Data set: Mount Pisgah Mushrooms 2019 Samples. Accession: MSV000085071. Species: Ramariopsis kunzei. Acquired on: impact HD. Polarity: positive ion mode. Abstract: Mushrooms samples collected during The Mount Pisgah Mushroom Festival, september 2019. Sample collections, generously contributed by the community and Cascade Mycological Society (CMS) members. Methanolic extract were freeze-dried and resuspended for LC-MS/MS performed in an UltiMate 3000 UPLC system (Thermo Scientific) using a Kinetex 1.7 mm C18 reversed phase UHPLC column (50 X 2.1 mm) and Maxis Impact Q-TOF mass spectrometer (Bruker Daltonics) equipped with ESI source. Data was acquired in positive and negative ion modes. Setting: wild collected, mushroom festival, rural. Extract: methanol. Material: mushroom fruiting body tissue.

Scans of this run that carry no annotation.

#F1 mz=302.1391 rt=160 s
    84.017 = 207
    84.054 = 232
    110.046 = 118
    114.030 = 129
    114.081 = 132
    120.058 = 146
    130.043 = 110
    132.058 = 535
    136.050 = 91
    138.015 = 88
    140.029 = 78
    142.061 = 98
    143.100 = 76
    144.060 = 89
    144.080 = 142
    152.085 = 180
    159.071 = 999
    160.074 = 102
    170.043 = 140
    171.082 = 104
    196.150 = 86
    220.060 = 118
    223.168 = 92
    224.149 = 118
    240.141 = 88
    242.161 = 191
    266.170 = 291
    267.178 = 90

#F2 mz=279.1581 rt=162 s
    69.040 = 44
    84.016 = 42
    84.056 = 32
    86.070 = 999
    87.071 = 39
    107.025 = 89
    108.020 = 37
    116.045 = 31
    120.057 = 668
    121.040 = 27
    121.060 = 67
    129.077 = 35
    132.060 = 33
    136.055 = 27
    138.070 = 53
    139.059 = 38
    149.003 = 40
    157.989 = 27
    163.058 = 60
    164.061 = 28
    166.069 = 82
    177.074 = 134
    203.089 = 26
    213.906 = 27
    225.040 = 28
    231.086 = 26
    259.059 = 34
    261.146 = 27

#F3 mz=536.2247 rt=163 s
    70.036 = 80
    86.070 = 343
    130.029 = 81
    136.052 = 97
    147.095 = 95
    162.004 = 71
    165.053 = 96
    175.094 = 131
    177.073 = 74
    182.064 = 140
    191.030 = 68
    193.104 = 211
    199.163 = 240
    215.123 = 133
    225.077 = 75
    227.161 = 128
    243.094 = 77
    247.094 = 158
    250.110 = 109
    251.095 = 82
    268.122 = 420
    286.134 = 194
    293.103 = 308
    325.147 = 90
    371.154 = 999
    372.160 = 159
    373.155 = 101
    443.180 = 168

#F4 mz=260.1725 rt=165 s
    71.057 = 21
    84.055 = 21
    85.001 = 999
    86.005 = 46
    99.020 = 43
    120.058 = 26
    144.080 = 115
    163.054 = 21
    191.050 = 26
    201.096 = 50
    209.056 = 22
    231.039 = 40
    260.173 = 134

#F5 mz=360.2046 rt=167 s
    70.037 = 29
    84.018 = 23
    84.054 = 24
    86.069 = 636
    87.074 = 45
    88.012 = 51
    97.998 = 28
    110.046 = 25
    113.084 = 31
    116.046 = 29
    120.057 = 45
    129.080 = 27
    132.080 = 137
    141.081 = 167
    154.138 = 36
    156.082 = 215
    157.084 = 23
    166.067 = 95
    183.095 = 180
    184.077 = 76
    184.101 = 23
    187.090 = 42
    201.106 = 999
    202.109 = 88
    212.076 = 64
    229.102 = 133
    230.143 = 26
    247.115 = 116

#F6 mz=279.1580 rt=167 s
    86.069 = 221
    103.030 = 71
    107.023 = 22
    110.045 = 45
    120.057 = 999
    121.061 = 84
    132.061 = 44
    149.074 = 26
    150.070 = 20
    166.066 = 43
    177.072 = 126
    178.076 = 30
    212.932 = 22

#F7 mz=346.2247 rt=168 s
    72.052 = 72
    74.031 = 316
    84.016 = 80
    86.070 = 999
    102.030 = 84
    110.044 = 81
    112.057 = 73
    112.091 = 72
    116.010 = 79
    120.057 = 195
    132.079 = 361
    136.057 = 92
    142.101 = 269
    169.113 = 164
    170.042 = 70
    185.082 = 87
    187.127 = 736
    188.126 = 66
    195.093 = 77
    197.110 = 168
    211.043 = 66
    215.122 = 224
    216.135 = 77
    233.134 = 785
    241.073 = 67
    251.080 = 87
    255.093 = 84
    270.099 = 75

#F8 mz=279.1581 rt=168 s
    86.069 = 158
    103.030 = 63
    105.044 = 45
    109.029 = 41
    109.075 = 45
    110.043 = 68
    117.047 = 72
    120.057 = 293
    121.043 = 74
    121.058 = 59
    127.011 = 75
    129.047 = 42
    134.052 = 47
    144.058 = 51
    145.041 = 81
    149.039 = 89
    149.075 = 148
    151.053 = 44
    162.049 = 94
    163.057 = 113
    174.069 = 42
    177.072 = 999
    178.075 = 174
    181.049 = 42
    185.078 = 45
    188.064 = 54
    232.118 = 43
    263.162 = 41

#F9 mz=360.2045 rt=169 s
    70.035 = 90
    84.052 = 71
    86.069 = 920
    110.046 = 100
    112.087 = 74
    113.088 = 70
    120.059 = 73
    129.081 = 71
    132.080 = 411
    136.055 = 88
    138.070 = 70
    141.082 = 138
    156.081 = 102
    157.114 = 87
    162.090 = 72
    166.069 = 128
    177.072 = 101
    178.075 = 106
    183.094 = 355
    184.074 = 59
    187.091 = 108
    201.107 = 999
    202.108 = 113
    212.075 = 163
    217.059 = 87
    229.102 = 194
    247.116 = 273
    248.115 = 74

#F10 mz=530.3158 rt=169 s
    70.036 = 144
    86.070 = 543
    120.057 = 706
    129.079 = 156
    132.078 = 291
    136.052 = 176
    143.095 = 335
    155.991 = 214
    157.076 = 161
    157.115 = 196
    161.071 = 243
    162.056 = 159
    169.078 = 193
    169.116 = 143
    171.092 = 352
    177.073 = 222
    183.132 = 174
    185.147 = 228
    187.124 = 152
    199.092 = 176
    201.104 = 149
    203.086 = 166
    211.128 = 155
    215.123 = 227
    217.104 = 999
    229.105 = 163
    229.138 = 435
    364.178 = 189

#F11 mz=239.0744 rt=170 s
    79.025 = 43
    84.057 = 47
    93.041 = 38
    98.950 = 173
    100.051 = 44
    103.033 = 49
    107.061 = 42
    109.040 = 42
    115.029 = 57
    116.965 = 63
    117.047 = 81
    118.061 = 47
    120.057 = 57
    121.042 = 69
    121.968 = 65
    123.064 = 48
    130.038 = 45
    134.048 = 55
    139.980 = 60
    143.005 = 76
    162.073 = 85
    163.054 = 71
    177.073 = 72
    181.035 = 49
    228.087 = 105
    239.074 = 999

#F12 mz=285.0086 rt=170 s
    65.009 = 29
    80.021 = 20
    92.023 = 764
    93.026 = 65
    108.020 = 999
    109.023 = 46
    110.035 = 69
    120.032 = 26
    129.994 = 68
    131.991 = 23
    155.991 = 869
    156.993 = 65
    157.987 = 33

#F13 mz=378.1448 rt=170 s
    110.047 = 32
    120.057 = 60
    121.043 = 55
    124.014 = 32
    137.025 = 75
    138.069 = 85
    149.075 = 35
    162.071 = 44
    163.054 = 78
    177.072 = 416
    178.076 = 39
    190.067 = 30
    194.100 = 55
    195.085 = 31
    204.084 = 42
    217.068 = 56
    222.097 = 70
    246.098 = 75
    260.123 = 34
    278.127 = 48
    286.095 = 31
    288.110 = 81
    296.138 = 113
    300.109 = 270
    301.113 = 64
    318.121 = 999
    319.124 = 215
    378.143 = 124

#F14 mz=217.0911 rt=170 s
    72.010 = 42
    83.022 = 446
    99.020 = 146
    101.032 = 181
    105.043 = 58
    111.019 = 527
    113.036 = 266
    114.037 = 53
    127.052 = 108
    129.030 = 72
    131.055 = 44
    137.037 = 81
    142.036 = 49
    155.050 = 999
    156.057 = 117
    173.061 = 328
    174.065 = 74
    217.089 = 79

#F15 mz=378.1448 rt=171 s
    84.019 = 40
    86.068 = 41
    121.041 = 83
    124.015 = 64
    135.056 = 35
    136.040 = 55
    138.071 = 45
    162.071 = 60
    163.056 = 59
    176.087 = 41
    177.072 = 559
    178.076 = 102
    187.125 = 73
    194.098 = 55
    195.085 = 55
    204.085 = 49
    217.065 = 60
    222.096 = 104
    246.098 = 43
    286.092 = 44
    288.108 = 107
    296.137 = 87
    300.110 = 400
    301.112 = 71
    318.121 = 999
    319.124 = 198
    360.140 = 34
    378.145 = 256

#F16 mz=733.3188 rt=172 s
    177.072 = 37
    300.109 = 79
    318.121 = 380
    319.125 = 80
    360.133 = 25
    378.145 = 999
    379.149 = 190
    380.150 = 36

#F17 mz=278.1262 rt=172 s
    84.054 = 37
    91.026 = 44
    103.027 = 51
    106.042 = 48
    108.031 = 47
    110.047 = 41
    117.045 = 94
    121.041 = 134
    127.009 = 115
    132.057 = 38
    135.060 = 58
    136.064 = 43
    137.076 = 42
    138.069 = 41
    139.054 = 43
    144.035 = 50
    144.060 = 48
    146.049 = 50
    147.057 = 46
    148.029 = 55
    149.003 = 60
    149.074 = 107
    162.047 = 120
    163.056 = 79
    176.087 = 56
    177.072 = 999
    178.074 = 111
    179.078 = 39

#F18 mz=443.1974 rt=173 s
    84.016 = 153
    86.069 = 164
    106.041 = 213
    117.046 = 81
    120.057 = 118
    130.029 = 177
    135.057 = 80
    136.056 = 67
    137.061 = 83
    138.069 = 557
    162.072 = 999
    163.056 = 274
    166.069 = 123
    176.089 = 170
    177.073 = 266
    180.083 = 82
    187.125 = 117
    194.101 = 186
    197.111 = 69
    201.108 = 93
    217.083 = 74
    222.096 = 177
    243.119 = 66
    245.117 = 103
    250.093 = 87
    273.111 = 89
    291.120 = 75
    383.174 = 83

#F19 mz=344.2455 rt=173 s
    70.036 = 60
    71.045 = 38
    72.052 = 310
    83.060 = 39
    84.051 = 38
    86.070 = 999
    87.075 = 62
    91.028 = 48
    110.047 = 86
    116.047 = 58
    129.078 = 38
    132.078 = 68
    162.094 = 44
    168.156 = 45
    183.091 = 83
    184.069 = 39
    185.147 = 773
    186.149 = 98
    213.143 = 140
    230.117 = 50
    231.154 = 129
    232.152 = 36
    250.093 = 37
    255.139 = 72
    283.134 = 46
    293.119 = 35
    307.136 = 46
    325.142 = 42

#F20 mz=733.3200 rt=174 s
    102.028 = 25
    177.075 = 43
    195.094 = 26
    216.081 = 22
    229.139 = 90
    244.078 = 47
    300.110 = 89
    318.122 = 264
    319.123 = 45
    326.197 = 303
    327.199 = 34
    360.136 = 23
    378.145 = 999
    379.146 = 175
    380.144 = 23
    407.155 = 29

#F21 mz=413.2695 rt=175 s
    86.069 = 75
    106.040 = 59
    121.041 = 104
    129.042 = 70
    130.027 = 86
    134.074 = 101
    137.061 = 65
    138.070 = 528
    145.043 = 106
    149.075 = 75
    162.071 = 703
    163.055 = 154
    176.089 = 70
    177.072 = 999
    178.076 = 94
    180.084 = 53
    189.084 = 62
    194.100 = 456
    195.101 = 62
    217.081 = 119
    228.086 = 69
    235.093 = 53
    245.113 = 141
    273.111 = 189
    274.095 = 90
    291.122 = 437
    292.126 = 48
    305.138 = 63

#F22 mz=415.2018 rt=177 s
    84.017 = 90
    86.069 = 135
    117.047 = 80
    121.041 = 125
    129.043 = 86
    130.026 = 98
    134.074 = 124
    135.057 = 72
    138.070 = 721
    139.072 = 83
    145.044 = 86
    147.055 = 77
    149.076 = 75
    162.071 = 939
    163.056 = 200
    177.072 = 999
    178.076 = 145
    180.084 = 101
    189.085 = 79
    194.100 = 502
    217.079 = 126
    228.089 = 96
    245.115 = 184
    273.110 = 220
    274.097 = 82
    291.123 = 375
    292.123 = 82
    323.147 = 96

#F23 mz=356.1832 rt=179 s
    86.069 = 999
    110.047 = 598
    111.052 = 125
    118.062 = 207
    129.078 = 145
    140.018 = 177
    141.027 = 325
    156.057 = 446
    168.039 = 434
    169.045 = 134
    183.065 = 385
    184.069 = 230
    185.021 = 133
    199.098 = 156
    199.163 = 691
    200.105 = 139
    201.076 = 579
    245.169 = 130
    293.173 = 139
    293.200 = 175
    302.177 = 965
    302.677 = 217
    303.179 = 142
    311.181 = 285
    312.186 = 133
    325.180 = 659
    325.684 = 186
    334.186 = 206

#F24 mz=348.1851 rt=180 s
    70.036 = 64
    84.055 = 60
    93.019 = 70
    110.045 = 254
    120.057 = 117
    126.001 = 146
    129.080 = 52
    130.023 = 50
    136.055 = 91
    156.056 = 266
    158.098 = 368
    184.114 = 70
    185.080 = 999
    186.084 = 165
    263.068 = 66
    270.181 = 63
    275.186 = 83
    286.188 = 75
    294.177 = 117
    303.184 = 391
    303.684 = 162
    304.188 = 78
    310.232 = 51
    326.189 = 279
    326.691 = 79
    346.173 = 64
    346.199 = 58
    348.185 = 67

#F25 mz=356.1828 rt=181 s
    70.036 = 155
    86.069 = 526
    110.047 = 985
    118.061 = 204
    130.041 = 149
    140.018 = 215
    141.025 = 377
    143.007 = 174
    154.138 = 179
    156.057 = 652
    168.039 = 621
    168.154 = 411
    169.047 = 187
    183.064 = 478
    184.072 = 255
    199.098 = 180
    201.075 = 763
    202.084 = 265
    245.136 = 228
    293.197 = 310
    302.177 = 999
    302.678 = 492
    311.183 = 446
    311.685 = 153
    317.671 = 163
    325.180 = 613
    325.682 = 379
    334.187 = 154

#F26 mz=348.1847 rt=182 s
    84.053 = 96
    95.034 = 84
    95.057 = 59
    110.047 = 240
    120.059 = 107
    126.000 = 135
    127.012 = 62
    137.024 = 197
    145.020 = 61
    156.056 = 200
    158.097 = 205
    185.080 = 999
    186.086 = 263
    223.120 = 66
    245.054 = 57
    263.069 = 123
    294.177 = 155
    301.087 = 84
    303.184 = 213
    303.688 = 115
    304.186 = 76
    310.223 = 92
    319.095 = 85
    326.188 = 295
    326.691 = 118
    328.237 = 79
    333.148 = 57
    346.188 = 57

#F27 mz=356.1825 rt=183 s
    86.070 = 348
    102.066 = 188
    110.047 = 999
    118.061 = 202
    140.017 = 405
    141.026 = 639
    143.006 = 191
    156.056 = 812
    168.040 = 704
    182.075 = 170
    183.064 = 630
    184.069 = 385
    199.093 = 181
    199.163 = 299
    200.104 = 180
    201.076 = 966
    202.083 = 213
    223.119 = 171
    293.198 = 239
    295.167 = 155
    302.178 = 592
    302.675 = 353
    303.177 = 214
    311.182 = 486
    311.681 = 171
    325.181 = 891
    325.684 = 194
    334.186 = 210

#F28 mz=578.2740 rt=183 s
    99.031 = 116
    120.057 = 133
    130.027 = 132
    135.094 = 68
    145.040 = 999
    146.042 = 64
    153.045 = 140
    156.058 = 101
    157.112 = 94
    171.095 = 77
    173.075 = 74
    177.075 = 84
    181.041 = 75
    185.111 = 105
    197.112 = 91
    199.055 = 380
    201.100 = 73
    211.055 = 71
    244.115 = 135
    256.077 = 119
    269.141 = 120
    274.094 = 301
    279.120 = 650
    364.176 = 77
    392.205 = 94
    431.229 = 70
    531.328 = 72
    561.306 = 66

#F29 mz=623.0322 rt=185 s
    331.946 = 71
    351.951 = 55
    393.963 = 155
    413.970 = 83
    415.966 = 95
    455.981 = 133
    457.977 = 40
    475.990 = 145
    477.986 = 279
    478.984 = 41
    540.003 = 751
    541.004 = 68
    558.014 = 258
    623.032 = 999

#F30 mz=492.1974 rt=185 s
    86.069 = 33
    129.044 = 32
    142.994 = 31
    157.047 = 32
    162.003 = 52
    162.092 = 73
    167.087 = 70
    171.066 = 27
    187.090 = 31
    199.061 = 55
    215.092 = 177
    216.091 = 47
    224.095 = 999
    225.098 = 144
    226.093 = 33
    231.029 = 41
    242.106 = 130
    243.090 = 38
    243.106 = 40
    252.091 = 89
    260.117 = 75
    286.096 = 27
    327.126 = 80
    345.139 = 193
    346.142 = 52
    417.163 = 109
    418.166 = 29
    490.333 = 44

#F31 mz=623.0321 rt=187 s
    331.944 = 86
    351.950 = 52
    353.947 = 35
    393.965 = 175
    413.971 = 108
    415.968 = 117
    455.981 = 114
    457.980 = 44
    475.991 = 136
    477.986 = 303
    478.985 = 36
    540.004 = 695
    541.009 = 99
    558.014 = 248
    623.032 = 999

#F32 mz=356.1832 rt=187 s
    86.069 = 175
    102.066 = 97
    109.052 = 95
    110.047 = 505
    112.064 = 92
    118.062 = 304
    141.025 = 104
    156.056 = 615
    168.039 = 583
    169.047 = 176
    183.064 = 518
    184.073 = 200
    199.163 = 90
    201.076 = 717
    202.082 = 215
    293.171 = 165
    294.173 = 108
    295.171 = 170
    302.176 = 999
    302.677 = 353
    303.185 = 120
    311.183 = 386
    311.685 = 255
    317.666 = 89
    325.180 = 789
    325.684 = 217
    334.187 = 253
    354.195 = 98

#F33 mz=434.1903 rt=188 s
    75.992 = 84
    84.017 = 70
    88.979 = 31
    99.056 = 47
    107.060 = 31
    109.077 = 68
    115.992 = 76
    120.056 = 39
    126.105 = 28
    127.089 = 180
    129.044 = 47
    130.026 = 66
    142.010 = 53
    143.990 = 62
    159.064 = 999
    160.067 = 111
    161.060 = 62
    162.002 = 312
    179.030 = 189
    184.095 = 64
    185.080 = 32
    187.035 = 41
    202.108 = 149
    203.113 = 38
    233.044 = 65
    287.130 = 250
    288.133 = 43
    359.154 = 60

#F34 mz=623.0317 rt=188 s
    269.923 = 36
    289.932 = 51
    290.915 = 36
    331.944 = 81
    351.950 = 57
    393.964 = 149
    413.971 = 89
    415.966 = 75
    455.983 = 128
    457.979 = 61
    475.989 = 133
    477.985 = 287
    540.004 = 745
    541.007 = 87
    558.014 = 243
    623.032 = 999

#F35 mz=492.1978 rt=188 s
    84.054 = 95
    86.068 = 205
    95.034 = 117
    102.028 = 132
    120.058 = 160
    130.029 = 120
    144.058 = 81
    152.122 = 96
    162.092 = 559
    163.094 = 166
    168.057 = 165
    169.075 = 103
    169.106 = 113
    199.064 = 104
    199.094 = 93
    209.097 = 90
    215.091 = 219
    224.094 = 999
    225.099 = 224
    242.105 = 91
    243.087 = 83
    252.089 = 104
    260.118 = 120
    321.162 = 83
    327.124 = 103
    345.138 = 247
    346.143 = 90
    490.333 = 357

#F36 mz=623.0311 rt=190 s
    289.933 = 44
    331.945 = 74
    393.963 = 136
    413.972 = 84
    415.966 = 111
    455.985 = 104
    475.990 = 113
    477.986 = 274
    478.978 = 37
    540.004 = 775
    541.008 = 88
    558.014 = 205
    623.032 = 999

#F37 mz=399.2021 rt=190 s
    86.070 = 96
    88.013 = 74
    104.082 = 366
    118.061 = 93
    124.976 = 113
    138.068 = 79
    141.026 = 250
    143.006 = 296
    151.092 = 57
    162.073 = 84
    168.038 = 118
    168.153 = 65
    169.046 = 260
    177.073 = 189
    184.055 = 999
    185.059 = 57
    194.101 = 64
    200.105 = 60
    201.075 = 243
    202.084 = 208
    293.200 = 72
    338.177 = 132
    339.675 = 61
    347.184 = 176
    348.188 = 62
    367.192 = 84
    368.198 = 142
    368.698 = 69

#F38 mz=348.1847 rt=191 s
    109.047 = 102
    110.047 = 488
    118.062 = 251
    137.023 = 190
    139.011 = 113
    140.018 = 264
    141.024 = 142
    143.006 = 137
    156.057 = 280
    168.040 = 593
    169.046 = 94
    183.064 = 599
    184.071 = 266
    185.079 = 249
    201.075 = 999
    202.080 = 210
    285.173 = 101
    292.193 = 123
    293.203 = 98
    294.180 = 545
    294.679 = 230
    303.185 = 273
    303.687 = 160
    317.183 = 544
    317.685 = 177
    318.185 = 114
    326.185 = 199
    338.197 = 108

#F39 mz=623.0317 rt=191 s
    125.969 = 35
    291.927 = 34
    331.946 = 54
    351.952 = 54
    353.949 = 44
    393.963 = 155
    413.970 = 89
    415.967 = 85
    455.982 = 123
    457.976 = 40
    475.992 = 114
    477.984 = 299
    540.003 = 736
    541.007 = 93
    558.016 = 237
    623.032 = 999

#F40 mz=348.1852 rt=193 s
    102.064 = 83
    109.051 = 114
    110.046 = 399
    118.062 = 219
    140.018 = 281
    141.026 = 204
    143.007 = 146
    156.057 = 254
    168.039 = 648
    169.043 = 108
    183.064 = 761
    184.011 = 90
    184.070 = 237
    185.081 = 139
    199.097 = 93
    201.075 = 999
    202.082 = 198
    265.176 = 80
    292.189 = 158
    293.196 = 86
    294.177 = 645
    294.679 = 245
    303.185 = 289
    303.688 = 121
    317.183 = 645
    317.683 = 186
    326.190 = 209
    330.208 = 92

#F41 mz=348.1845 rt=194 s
    102.066 = 156
    109.041 = 89
    110.046 = 427
    118.062 = 245
    139.011 = 76
    140.019 = 109
    143.006 = 102
    156.056 = 280
    168.039 = 661
    169.044 = 121
    182.074 = 77
    183.064 = 843
    184.070 = 226
    201.076 = 999
    202.081 = 177
    285.173 = 97
    292.191 = 171
    294.178 = 895
    294.679 = 350
    295.180 = 104
    303.184 = 536
    303.686 = 164
    304.187 = 76
    317.182 = 892
    317.683 = 307
    318.184 = 95
    326.188 = 247
    338.198 = 118

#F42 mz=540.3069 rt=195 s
    70.035 = 26
    86.069 = 29
    111.031 = 34
    120.059 = 35
    127.009 = 91
    129.081 = 41
    131.061 = 26
    169.113 = 26
    177.073 = 31
    201.076 = 31
    201.105 = 39
    211.122 = 27
    223.122 = 36
    228.147 = 28
    229.142 = 133
    263.128 = 28
    275.191 = 32
    293.199 = 81
    419.233 = 34
    437.242 = 837
    438.244 = 210
    439.242 = 62
    439.276 = 61
    480.333 = 55
    496.317 = 999
    497.322 = 357
    498.317 = 112
    537.302 = 29

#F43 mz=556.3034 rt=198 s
    118.064 = 23
    120.059 = 22
    141.028 = 53
    143.006 = 162
    177.072 = 26
    185.080 = 23
    193.104 = 31
    223.117 = 24
    275.185 = 26
    293.200 = 94
    294.204 = 21
    435.228 = 56
    436.234 = 22
    451.257 = 369
    452.264 = 113
    453.238 = 473
    454.241 = 129
    455.241 = 39
    479.279 = 145
    480.279 = 56
    494.302 = 663
    495.304 = 175
    496.302 = 68
    510.300 = 22
    511.320 = 21
    512.312 = 999
    513.314 = 286
    514.319 = 99

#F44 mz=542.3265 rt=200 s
    86.068 = 62
    126.002 = 56
    127.009 = 467
    145.021 = 97
    177.056 = 44
    182.009 = 66
    185.080 = 787
    186.087 = 192
    230.079 = 45
    233.123 = 57
    267.031 = 66
    276.163 = 70
    293.199 = 161
    362.168 = 52
    403.238 = 48
    419.229 = 50
    421.243 = 87
    422.249 = 43
    437.241 = 766
    438.246 = 211
    439.243 = 96
    480.333 = 94
    496.315 = 790
    497.321 = 297
    498.333 = 999
    499.338 = 375
    500.335 = 91
    540.319 = 68

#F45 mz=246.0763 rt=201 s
    69.041 = 53
    79.025 = 60
    80.021 = 50
    81.042 = 67
    93.045 = 51
    100.049 = 72
    110.045 = 53
    114.002 = 81
    115.008 = 161
    118.062 = 118
    121.077 = 52
    131.062 = 72
    136.995 = 180
    138.002 = 106
    139.010 = 145
    140.017 = 143
    141.025 = 363
    143.006 = 403
    144.007 = 56
    151.015 = 69
    154.022 = 57
    167.006 = 62
    169.047 = 999
    170.052 = 88
    184.072 = 422
    185.021 = 133
    202.083 = 80
    233.191 = 53

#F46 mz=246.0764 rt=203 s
    94.040 = 23
    102.068 = 52
    110.045 = 30
    114.001 = 107
    115.008 = 146
    118.062 = 103
    124.993 = 61
    126.013 = 55
    128.013 = 23
    136.995 = 108
    138.002 = 137
    139.010 = 46
    140.015 = 65
    141.026 = 177
    143.006 = 251
    154.026 = 32
    168.038 = 33
    169.047 = 999
    170.050 = 32
    171.042 = 27
    184.072 = 349
    185.021 = 35
    185.075 = 46
    202.083 = 68

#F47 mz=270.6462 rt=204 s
    81.042 = 60
    93.043 = 79
    95.059 = 68
    105.046 = 49
    107.061 = 55
    109.076 = 38
    118.063 = 55
    119.063 = 38
    127.009 = 999
    128.012 = 60
    129.005 = 37
    133.079 = 59
    135.094 = 42
    141.026 = 98
    143.006 = 216
    149.112 = 69
    151.090 = 81
    152.991 = 42
    159.096 = 44
    169.048 = 120
    171.003 = 127
    184.072 = 222
    185.077 = 65
    186.087 = 563
    187.089 = 56
    202.083 = 107
    230.080 = 348
    231.084 = 48

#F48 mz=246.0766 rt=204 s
    80.022 = 57
    91.028 = 77
    97.982 = 47
    107.025 = 62
    110.046 = 60
    114.002 = 105
    115.007 = 85
    121.020 = 42
    124.995 = 48
    128.989 = 54
    133.079 = 57
    136.993 = 44
    138.003 = 153
    139.009 = 100
    139.028 = 75
    140.017 = 128
    141.026 = 400
    142.021 = 48
    143.006 = 317
    145.081 = 51
    157.025 = 64
    167.005 = 69
    168.042 = 51
    169.047 = 999
    170.054 = 152
    184.072 = 330
    185.022 = 137
    202.085 = 81

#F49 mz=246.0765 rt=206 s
    81.043 = 23
    91.028 = 31
    95.060 = 26
    102.065 = 33
    109.077 = 30
    110.048 = 38
    114.001 = 117
    115.008 = 156
    118.063 = 69
    124.994 = 102
    133.078 = 49
    136.993 = 85
    138.002 = 210
    139.010 = 98
    140.017 = 102
    141.026 = 208
    143.006 = 349
    144.007 = 33
    154.023 = 37
    161.077 = 23
    168.040 = 53
    169.047 = 999
    170.049 = 88
    171.044 = 28
    184.072 = 347
    185.016 = 23
    185.075 = 36
    202.083 = 49

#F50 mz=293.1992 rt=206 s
    81.043 = 20
    91.028 = 24
    93.044 = 26
    95.024 = 120
    103.032 = 25
    105.045 = 58
    107.024 = 42
    107.062 = 26
    110.046 = 37
    117.036 = 29
    120.059 = 41
    123.059 = 21
    130.043 = 123
    131.028 = 23
    131.063 = 25
    132.058 = 999
    133.062 = 111
    145.080 = 25
    149.075 = 62
    150.071 = 45
    151.092 = 76
    156.056 = 23
    163.092 = 56
    178.066 = 78
    223.117 = 47
    293.201 = 23

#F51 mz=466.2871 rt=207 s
    95.033 = 34
    110.047 = 273
    111.022 = 16
    111.049 = 13
    112.063 = 20
    136.041 = 17
    137.023 = 29
    139.088 = 16
    156.057 = 302
    157.060 = 15
    163.093 = 24
    181.103 = 12
    223.117 = 14
    275.188 = 23
    277.204 = 13
    293.200 = 40
    295.214 = 12
    402.269 = 17
    404.278 = 13
    405.266 = 20
    420.280 = 398
    421.281 = 129
    422.294 = 222
    423.296 = 46
    424.308 = 40
    448.276 = 23
    451.275 = 15
    466.286 = 999
